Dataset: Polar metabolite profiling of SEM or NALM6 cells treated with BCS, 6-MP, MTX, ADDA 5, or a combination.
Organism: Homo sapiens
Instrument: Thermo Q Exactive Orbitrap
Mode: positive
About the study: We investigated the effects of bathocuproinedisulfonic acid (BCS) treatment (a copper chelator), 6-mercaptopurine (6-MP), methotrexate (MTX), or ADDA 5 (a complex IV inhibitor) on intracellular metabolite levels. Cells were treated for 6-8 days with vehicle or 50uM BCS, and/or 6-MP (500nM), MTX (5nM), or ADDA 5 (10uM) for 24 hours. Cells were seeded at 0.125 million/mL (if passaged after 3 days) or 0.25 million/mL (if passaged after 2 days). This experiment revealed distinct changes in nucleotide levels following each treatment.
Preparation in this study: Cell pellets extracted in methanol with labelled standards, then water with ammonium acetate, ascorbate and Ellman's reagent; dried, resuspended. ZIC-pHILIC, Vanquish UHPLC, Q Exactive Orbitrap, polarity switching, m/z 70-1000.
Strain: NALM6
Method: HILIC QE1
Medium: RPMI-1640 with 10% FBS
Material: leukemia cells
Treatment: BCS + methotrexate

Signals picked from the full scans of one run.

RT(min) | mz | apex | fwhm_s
2.97 | 167.092 | 4.8e5 | 24
2.97 | 443.092 | 4.4e5 | 24
2.97 | 411.096 | 4.2e5 | 24
2.97 | 281.113 | 3.5e5 | 27
2.97 | 471.035 | 2.8e5 | 37
2.97 | 255.108 | 2.8e5 | 14
2.97 | 311.123 | 1.8e5 | 16
2.97 | 283.055 | 1.7e5 | 14
2.97 | 210.087 | 1.7e5 | 19
2.97 | 312.126 | 1.5e5 | 16
2.97 | 108.068 | 1.5e5 | 16
2.97 | 329.134 | 1.5e5 | 11
2.97 | 227.183 | 1.3e5 | 16
3.00 | 228.097 | 4.8e5 | 18
3.00 | 152.081 | 2.9e5 | 26
3.00 | 235.069 | 2.6e5 | 16
3.00 | 89.071 | 1.6e5 | 24
3.00 | 194.044 | 1.4e5 | 11
3.03 | 314.106 | 8.3e5 | 16
3.03 | 336.109 | 6.9e5 | 30
3.03 | 120.048 | 3.8e5 | 11
3.03 | 194.092 | 3.8e5 | 35
3.03 | 200.055 | 3.6e5 | 14
3.03 | 371.108 | 3.6e5 | 26
3.03 | 491.104 | 3.3e5 | 43
3.03 | 354.119 | 2.9e5 | 18
3.03 | 396.139 | 2.7e5 | 11
3.03 | 354.074 | 2.6e5 | 29
3.03 | 255.097 | 2.6e5 | 32
3.03 | 446.111 | 2.6e5 | 38
3.03 | 316.041 | 2.5e5 | 21
3.03 | 350.157 | 2.5e5 | 37
3.03 | 157.035 | 2.4e5 | 8
3.03 | 337.102 | 2.0e5 | 34
3.03 | 226.082 | 1.9e5 | 13
3.03 | 309.126 | 1.8e5 | 16
3.03 | 378.075 | 1.7e5 | 10
3.03 | 87.055 | 1.6e5 | 54
3.03 | 370.124 | 1.5e5 | 16
3.03 | 745.556 | 1.4e5 | 13
3.05 | 120.065 | 3.8e5 | 22
3.05 | 460.041 | 3.7e5 | 19
3.05 | 268.092 | 2.2e5 | 43
3.05 | 245.113 | 1.9e5 | 13
3.05 | 274.092 | 1.7e5 | 22
3.08 | 257.062 | 7.8e5 | 30
3.08 | 124.124 | 4.4e5 | 26
3.08 | 80.020 | 3.3e5 | 13
3.08 | 290.086 | 1.7e5 | 10
3.08 | 356.108 | 1.6e5 | 32
3.11 | 240.080 | 7.6e5 | 14
3.11 | 246.060 | 7.0e5 | 33
3.11 | 257.112 | 7.0e5 | 22
3.11 | 232.154 | 6.5e5 | 13
3.11 | 257.089 | 5.1e5 | 29
3.11 | 846.904 | 4.7e5 | 25
3.11 | 216.086 | 4.3e5 | 13
3.11 | 449.968 | 4.0e5 | 21
3.11 | 253.081 | 3.9e5 | 24
3.11 | 461.207 | 3.3e5 | 8
3.11 | 192.086 | 3.1e5 | 13
3.11 | 563.053 | 2.8e5 | 27
3.11 | 269.076 | 2.6e5 | 64
3.11 | 445.177 | 2.5e5 | 24
3.11 | 196.108 | 2.4e5 | 32
3.11 | 184.084 | 2.3e5 | 14
3.11 | 244.081 | 2.1e5 | 16
3.11 | 246.097 | 1.5e5 | 10
3.13 | 380.167 | 7.7e5 | 56
3.13 | 258.073 | 7.1e5 | 27
3.13 | 202.180 | 4.5e5 | 14
3.13 | 184.108 | 3.5e5 | 14
3.13 | 294.115 | 3.2e5 | 22
3.13 | 396.198 | 3.0e5 | 18
3.13 | 203.062 | 3.0e5 | 54
3.13 | 369.092 | 2.3e5 | 33
3.13 | 286.139 | 2.3e5 | 29
3.13 | 245.095 | 2.0e5 | 25
3.13 | 548.228 | 2.0e5 | 37
3.13 | 121.039 | 1.9e5 | 16
3.13 | 330.336 | 1.7e5 | 10
3.13 | 255.061 | 1.6e5 | 29
3.13 | 150.102 | 1.5e5 | 38
3.13 | 525.099 | 1.4e5 | 14
3.16 | 133.076 | 5.6e5 | 14
3.16 | 474.009 | 4.7e5 | 33
3.16 | 87.091 | 4.4e5 | 16
3.16 | 150.055 | 3.6e5 | 33
3.16 | 254.107 | 3.1e5 | 10
3.16 | 107.060 | 3.1e5 | 85
3.16 | 362.157 | 2.3e5 | 75
3.16 | 324.118 | 2.2e5 | 27
3.16 | 240.086 | 1.7e5 | 35
3.16 | 97.076 | 1.4e5 | 14
3.16 | 273.108 | 1.3e5 | 11
3.19 | 169.060 | 6.2e5 | 21
3.19 | 289.065 | 4.2e5 | 19
3.19 | 185.023 | 3.5e5 | 8
3.19 | 285.107 | 3.3e5 | 38
3.19 | 403.118 | 3.2e5 | 13
